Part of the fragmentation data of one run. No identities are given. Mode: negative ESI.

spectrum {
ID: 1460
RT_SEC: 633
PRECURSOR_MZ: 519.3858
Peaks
459.325 , 8
473.386 , 100
474.387 , 21
475.378 , 8
475.394 , 6
}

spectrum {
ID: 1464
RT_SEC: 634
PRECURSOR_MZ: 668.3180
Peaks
116.927 , 80
281.251 , 100
604.450 , 72
621.474 , 66
}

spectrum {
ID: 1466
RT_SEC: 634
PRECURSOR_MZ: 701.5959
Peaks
226.117 , 4
312.291 , 30
313.299 , 5
476.270 , 6
496.285 , 4
504.572 , 4
515.879 , 4
547.446 , 4
641.574 , 100
642.574 , 64
643.572 , 22
}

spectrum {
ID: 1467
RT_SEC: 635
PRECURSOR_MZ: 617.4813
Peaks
255.232 , 11
297.704 , 12
363.184 , 85
364.183 , 9
365.182 , 8
531.371 , 100
532.356 , 16
532.374 , 26
533.348 , 10
533.369 , 9
545.522 , 8
601.450 , 88
602.456 , 60
603.447 , 12
617.482 , 39
}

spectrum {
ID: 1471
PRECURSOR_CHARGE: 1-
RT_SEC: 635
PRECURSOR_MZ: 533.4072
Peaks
219.088 , 4
473.385 , 100
474.388 , 36
475.387 , 8
}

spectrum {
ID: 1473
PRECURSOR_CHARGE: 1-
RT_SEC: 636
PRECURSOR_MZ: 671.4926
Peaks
269.249 , 12
270.135 , 2
280.701 , 2
281.248 , 25
282.252 , 3
534.345 , 2
611.328 , 3
671.495 , 100
}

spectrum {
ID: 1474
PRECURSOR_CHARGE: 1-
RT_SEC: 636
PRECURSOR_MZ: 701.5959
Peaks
312.292 , 19
313.292 , 4
496.288 , 4
641.574 , 100
642.575 , 43
643.572 , 15
644.568 , 4
}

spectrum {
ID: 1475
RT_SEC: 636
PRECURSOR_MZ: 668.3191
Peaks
269.247 , 43
312.285 , 49
439.220 , 36
533.350 , 100
}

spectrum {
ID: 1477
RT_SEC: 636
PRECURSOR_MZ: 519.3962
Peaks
473.386 , 100
474.387 , 47
475.382 , 11
}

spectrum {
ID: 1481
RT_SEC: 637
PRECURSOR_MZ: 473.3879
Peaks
219.085 , 6
457.347 , 6
473.386 , 100
}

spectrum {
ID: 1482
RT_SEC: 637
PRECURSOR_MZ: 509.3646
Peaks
126.905 , 100
}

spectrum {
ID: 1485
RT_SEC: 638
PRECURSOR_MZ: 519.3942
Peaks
423.423 , 5
473.384 , 100
474.362 , 5
474.386 , 33
475.390 , 6
}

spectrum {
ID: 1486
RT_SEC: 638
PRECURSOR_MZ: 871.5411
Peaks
126.906 , 22
235.084 , 18
255.235 , 89
256.237 , 27
281.247 , 16
351.219 , 100
352.221 , 23
421.496 , 14
491.318 , 25
825.549 , 32
826.538 , 19
871.539 , 42
}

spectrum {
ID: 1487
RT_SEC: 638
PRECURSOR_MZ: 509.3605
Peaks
509.266 , 100
}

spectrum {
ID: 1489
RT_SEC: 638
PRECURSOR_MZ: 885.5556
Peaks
126.906 , 37
235.081 , 30
255.234 , 58
256.238 , 21
351.219 , 64
352.218 , 17
353.220 , 13
491.321 , 41
492.329 , 17
569.295 , 14
578.091 , 13
587.310 , 31
825.536 , 100
826.540 , 30
885.548 , 13
}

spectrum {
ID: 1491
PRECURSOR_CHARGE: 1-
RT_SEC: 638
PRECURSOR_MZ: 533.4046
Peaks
126.905 , 4
219.089 , 2
457.355 , 2
473.385 , 100
474.389 , 46
475.384 , 7
}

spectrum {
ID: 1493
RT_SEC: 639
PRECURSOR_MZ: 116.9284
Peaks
100.926 , 41
116.929 , 100
}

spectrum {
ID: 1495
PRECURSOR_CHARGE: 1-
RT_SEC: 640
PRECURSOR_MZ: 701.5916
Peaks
126.905 , 3
312.290 , 16
490.257 , 3
560.273 , 3
641.575 , 100
642.575 , 58
643.536 , 4
643.545 , 4
643.576 , 14
}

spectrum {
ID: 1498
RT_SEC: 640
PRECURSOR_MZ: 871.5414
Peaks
126.906 , 57
255.235 , 54
256.233 , 34
351.219 , 100
491.312 , 37
491.327 , 35
656.615 , 31
825.538 , 58
827.530 , 49
871.546 , 94
}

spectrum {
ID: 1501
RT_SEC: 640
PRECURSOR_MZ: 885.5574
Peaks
126.905 , 61
235.080 , 30
255.234 , 70
256.239 , 31
351.217 , 100
352.224 , 48
491.322 , 27
537.304 , 30
825.536 , 82
826.541 , 29
885.566 , 24
}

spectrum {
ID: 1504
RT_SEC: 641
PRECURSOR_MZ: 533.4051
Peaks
126.906 , 4
473.385 , 100
474.388 , 28
475.385 , 4
}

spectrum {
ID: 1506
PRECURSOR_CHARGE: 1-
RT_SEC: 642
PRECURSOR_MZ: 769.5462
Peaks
126.905 , 42
175.023 , 1
193.034 , 2
218.830 , 1
255.232 , 2
281.247 , 2
505.300 , 2
703.542 , 1
769.546 , 100
}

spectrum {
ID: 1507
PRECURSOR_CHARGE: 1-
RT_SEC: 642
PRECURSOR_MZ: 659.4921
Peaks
269.248 , 52
270.250 , 6
281.248 , 3
285.266 , 2
389.237 , 5
473.385 , 3
605.539 , 3
657.477 , 5
659.492 , 100
}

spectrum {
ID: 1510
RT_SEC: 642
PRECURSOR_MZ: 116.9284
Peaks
100.926 , 49
116.929 , 100
}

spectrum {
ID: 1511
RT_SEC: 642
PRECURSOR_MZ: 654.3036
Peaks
112.986 , 100
118.992 , 8
126.904 , 4
162.978 , 7
313.295 , 4
}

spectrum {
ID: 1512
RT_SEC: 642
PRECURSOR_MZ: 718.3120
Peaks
126.904 , 17
282.280 , 12
312.288 , 100
313.290 , 13
701.544 , 12
}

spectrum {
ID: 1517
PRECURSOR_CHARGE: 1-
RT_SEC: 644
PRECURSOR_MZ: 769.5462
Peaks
103.006 , 1
113.025 , 1
117.021 , 2
126.905 , 26
250.185 , 1
251.193 , 1
255.232 , 3
256.236 , 1
281.249 , 2
282.254 , 1
293.174 , 2
487.288 , 2
505.298 , 1
769.547 , 100
}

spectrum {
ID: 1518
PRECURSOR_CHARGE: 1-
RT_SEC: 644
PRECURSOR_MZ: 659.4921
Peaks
126.903 , 4
255.229 , 6
255.235 , 4
269.248 , 61
270.251 , 10
283.260 , 3
284.262 , 3
613.321 , 3
659.491 , 100
}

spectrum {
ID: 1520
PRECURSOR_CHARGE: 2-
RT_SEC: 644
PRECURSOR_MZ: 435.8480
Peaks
370.331 , 100
}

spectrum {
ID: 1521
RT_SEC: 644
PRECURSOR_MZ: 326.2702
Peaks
282.281 , 100
}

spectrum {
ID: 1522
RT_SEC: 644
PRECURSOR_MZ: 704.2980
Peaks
126.905 , 14
228.202 , 14
641.567 , 24
642.576 , 100
643.574 , 91
644.577 , 9
}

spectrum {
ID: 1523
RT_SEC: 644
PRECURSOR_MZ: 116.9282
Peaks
100.926 , 22
116.929 , 100
}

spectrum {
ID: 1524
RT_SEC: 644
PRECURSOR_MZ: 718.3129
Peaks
241.217 , 8
312.292 , 100
313.296 , 10
670.611 , 11
}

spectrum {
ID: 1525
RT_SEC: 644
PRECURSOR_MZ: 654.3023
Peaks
112.985 , 58
118.992 , 57
126.906 , 5
162.982 , 100
163.986 , 4
312.292 , 31
313.292 , 10
534.302 , 4
617.481 , 4
}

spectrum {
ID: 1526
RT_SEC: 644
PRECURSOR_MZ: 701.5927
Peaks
312.290 , 8
476.280 , 5
641.573 , 100
641.615 , 3
642.576 , 52
643.575 , 18
}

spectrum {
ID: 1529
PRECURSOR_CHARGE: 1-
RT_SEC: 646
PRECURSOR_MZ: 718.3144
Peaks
282.279 , 9
307.723 , 7
312.291 , 100
313.297 , 24
322.991 , 7
}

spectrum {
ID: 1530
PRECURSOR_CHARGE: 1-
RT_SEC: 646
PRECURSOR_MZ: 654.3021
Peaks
112.984 , 11
118.992 , 61
126.906 , 3
162.983 , 100
163.985 , 4
195.026 , 5
221.006 , 5
312.292 , 53
312.329 , 2
313.297 , 6
314.301 , 2
323.195 , 2
352.283 , 2
386.302 , 3
397.139 , 2
410.287 , 2
534.298 , 5
535.309 , 2
}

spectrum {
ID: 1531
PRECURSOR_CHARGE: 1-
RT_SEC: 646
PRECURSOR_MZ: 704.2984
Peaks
126.906 , 11
312.292 , 10
578.259 , 7
641.569 , 23
642.573 , 100
643.572 , 71
644.580 , 14
}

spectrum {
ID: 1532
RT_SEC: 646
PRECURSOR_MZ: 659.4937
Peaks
255.231 , 11
269.249 , 42
270.250 , 8
281.250 , 7
594.323 , 6
657.474 , 12
659.494 , 100
}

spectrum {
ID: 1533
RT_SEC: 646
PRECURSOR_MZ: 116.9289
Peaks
100.925 , 47
116.929 , 100
}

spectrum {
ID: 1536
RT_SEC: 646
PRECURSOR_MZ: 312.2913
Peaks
311.294 , 100
312.294 , 61
}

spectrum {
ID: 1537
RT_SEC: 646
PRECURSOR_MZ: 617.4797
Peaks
363.184 , 78
364.188 , 53
365.177 , 12
531.371 , 95
532.372 , 34
533.375 , 20
601.453 , 100
602.453 , 86
603.450 , 14
617.483 , 39
}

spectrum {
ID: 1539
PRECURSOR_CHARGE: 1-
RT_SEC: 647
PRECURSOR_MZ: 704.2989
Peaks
312.289 , 16
313.297 , 5
641.571 , 29
642.576 , 100
643.583 , 34
644.557 , 6
644.578 , 11
702.555 , 5
}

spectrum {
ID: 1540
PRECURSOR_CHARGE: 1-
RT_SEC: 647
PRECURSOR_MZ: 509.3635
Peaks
126.905 , 100
}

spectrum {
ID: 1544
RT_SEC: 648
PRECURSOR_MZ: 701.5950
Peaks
227.203 , 4
281.247 , 4
284.996 , 4
289.804 , 4
312.291 , 8
313.289 , 4
641.571 , 100
642.575 , 64
643.574 , 15
}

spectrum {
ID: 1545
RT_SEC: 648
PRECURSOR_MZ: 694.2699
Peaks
126.905 , 100
172.843 , 46
}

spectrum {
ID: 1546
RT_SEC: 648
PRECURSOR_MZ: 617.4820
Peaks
126.904 , 7
255.233 , 12
363.184 , 78
364.187 , 55
365.175 , 14
531.371 , 36
532.376 , 28
601.452 , 100
602.451 , 46
603.453 , 21
617.478 , 54
}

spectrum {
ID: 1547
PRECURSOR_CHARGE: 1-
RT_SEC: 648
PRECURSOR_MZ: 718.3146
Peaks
126.904 , 3
312.291 , 100
312.318 , 4
313.295 , 31
314.297 , 4
514.272 , 5
578.274 , 3
}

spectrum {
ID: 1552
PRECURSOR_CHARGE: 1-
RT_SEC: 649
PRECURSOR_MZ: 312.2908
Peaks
172.843 , 40
221.068 , 33
264.270 , 100
312.295 , 42
}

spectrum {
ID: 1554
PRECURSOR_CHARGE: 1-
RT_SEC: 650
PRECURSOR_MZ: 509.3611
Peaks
363.184 , 100
}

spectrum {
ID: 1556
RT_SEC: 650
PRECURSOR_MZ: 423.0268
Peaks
115.042 , 82
389.252 , 100
}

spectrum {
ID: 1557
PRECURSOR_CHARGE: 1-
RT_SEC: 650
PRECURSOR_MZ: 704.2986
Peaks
283.128 , 9
312.289 , 45
313.294 , 10
641.576 , 11
642.573 , 100
643.573 , 60
644.577 , 18
}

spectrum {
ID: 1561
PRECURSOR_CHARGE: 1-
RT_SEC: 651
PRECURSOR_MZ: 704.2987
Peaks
312.292 , 57
313.297 , 39
314.277 , 10
451.265 , 9
641.574 , 15
642.574 , 100
643.540 , 10
643.573 , 69
644.576 , 22
645.553 , 9
702.542 , 10
}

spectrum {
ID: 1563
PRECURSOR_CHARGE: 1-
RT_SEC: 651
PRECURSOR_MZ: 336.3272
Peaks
336.327 , 100
}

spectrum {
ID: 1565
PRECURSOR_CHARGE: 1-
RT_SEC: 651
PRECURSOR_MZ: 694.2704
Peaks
159.081 , 100
241.219 , 88
}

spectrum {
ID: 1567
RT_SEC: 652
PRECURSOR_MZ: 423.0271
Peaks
423.421 , 100
}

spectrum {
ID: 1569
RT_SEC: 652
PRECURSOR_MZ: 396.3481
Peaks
336.328 , 100
}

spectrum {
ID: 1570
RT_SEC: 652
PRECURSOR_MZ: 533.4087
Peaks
387.274 , 3
457.347 , 3
473.340 , 2
473.384 , 100
474.387 , 41
475.381 , 12
}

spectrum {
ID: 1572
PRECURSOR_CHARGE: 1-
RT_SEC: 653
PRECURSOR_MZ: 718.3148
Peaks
312.291 , 100
313.294 , 14
598.279 , 3
}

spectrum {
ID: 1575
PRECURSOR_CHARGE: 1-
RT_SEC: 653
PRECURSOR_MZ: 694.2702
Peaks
227.204 , 100
438.299 , 46
531.371 , 59
646.517 , 53
675.474 , 47
}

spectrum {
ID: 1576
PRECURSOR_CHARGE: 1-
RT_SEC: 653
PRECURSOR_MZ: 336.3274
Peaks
126.905 , 7
336.327 , 100
}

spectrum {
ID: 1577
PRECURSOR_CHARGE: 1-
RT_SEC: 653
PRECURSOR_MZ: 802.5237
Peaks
184.911 , 4
235.084 , 6
255.232 , 22
256.231 , 5
281.250 , 38
282.253 , 12
391.227 , 26
417.244 , 7
474.381 , 6
737.423 , 8
755.563 , 7
756.574 , 7
802.524 , 100
}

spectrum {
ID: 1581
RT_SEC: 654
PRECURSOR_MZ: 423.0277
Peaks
365.165 , 100
}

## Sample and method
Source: Asparagopsis taxiformis
Instrument: Bruker timsTOF
Sampling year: 2021
Material: gametophyte thalli
Time: Fall
Run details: temp: 27; fractiontype: H'
Project: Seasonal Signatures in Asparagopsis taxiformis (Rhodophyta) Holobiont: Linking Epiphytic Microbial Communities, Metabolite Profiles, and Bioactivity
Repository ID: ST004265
